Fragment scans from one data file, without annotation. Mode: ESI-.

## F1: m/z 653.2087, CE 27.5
# >50%
653.2096; 169.0134; 125.0234
# 15-50%
123.0078
# <15%
501.1977; 483.1852; 445.0974; 211.0242; 209.1170; 168.0057; 151.0028; 140.0110; 139.0026; 107.0127; 101.0231; 89.0230; 71.0125; 59.0125

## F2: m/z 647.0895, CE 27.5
# >50%
315.0148
# 15-50%
647.0876; 629.0772; 495.0750; 479.0836; 316.0210; 300.0275; 299.0197; 287.0202; 271.0222; 178.9978; 169.0138; 151.0027; 139.0028; 125.0234; 107.0128
# <15%
300.9984; 166.9979

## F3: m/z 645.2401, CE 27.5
# >50%
645.2388
# 15-50%
483.1876; 465.1750; 169.0135; 151.0029; 125.0234; 123.0077
# <15%
301.0328; 300.9978; 263.0553; 168.0056; 139.0026; 107.0127; 101.0233; 95.0126; 89.0231; 71.0126; 59.0126

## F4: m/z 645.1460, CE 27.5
# >50%
601.1566
# 15-50%
645.1455; 602.1595; 557.1635; 529.1720; 323.0190; 273.0036; 265.0506
# <15%
367.1175; 308.0318; 300.9986; 294.0538; 293.0457; 245.0093; 233.0095; 169.0135; 125.0234; 59.0124

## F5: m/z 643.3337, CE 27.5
# >50%
643.3334; 211.1335; 169.1226
# 15-50%
213.1127; 151.1119
# <15%
449.2030; 253.0927; 212.1363; 209.1176; 197.1178; 183.1386; 170.1258; 101.0231; 97.0645; 89.0232; 71.0126; 59.0125

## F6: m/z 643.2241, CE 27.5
# >50%
643.2238; 271.0460; 211.0243; 169.0134
# 15-50%
463.1613; 168.0056; 125.0234; 123.0078
# <15%
331.0676; 151.0029; 140.0107; 139.0028; 111.0076; 107.0127; 101.0231; 89.0232; 71.0126; 59.0125

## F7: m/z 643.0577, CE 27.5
# >50%
365.0147; 347.0042; 321.0251; 277.0352; 205.0136
# 15-50%
245.0090; 233.0087; 217.0137; 189.0186; 161.0236; 145.0285
# <15%
232.0004; 206.0212; 204.0057; 177.0186; 173.0236; 163.0394; 148.0160

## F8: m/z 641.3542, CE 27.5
# >50%
211.1334
# <15%
447.2238; 253.0929; 212.1367; 183.1384

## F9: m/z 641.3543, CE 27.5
# >50%
641.3554; 59.0125
# 15-50%
227.1285; 71.0126
# <15%
623.3417; 479.3391; 225.1499; 209.1178; 197.1178; 169.0133; 161.0446; 125.0236; 113.0235; 101.0232; 89.0231; 85.0284; 73.0283; 61.9870

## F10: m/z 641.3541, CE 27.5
# >50%
211.1334
# <15%
447.2235; 253.0923; 212.1368; 183.1382

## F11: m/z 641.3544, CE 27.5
# >50%
211.1334
# <15%
447.2241; 253.0926; 212.1368; 183.1383

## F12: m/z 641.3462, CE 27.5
# >50%
277.2173; 152.9949; 78.9578
# 15-50%
641.3450; 413.2090; 363.1217; 209.1178
# <15%
431.2207; 414.2121; 381.1324; 278.2209; 227.1282; 96.9683

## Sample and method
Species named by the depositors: Triadica sebifera
Mass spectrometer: Q Exactive
Study: Reference metabolome of Triadica sebifera, several tissues, redundant spectra removed
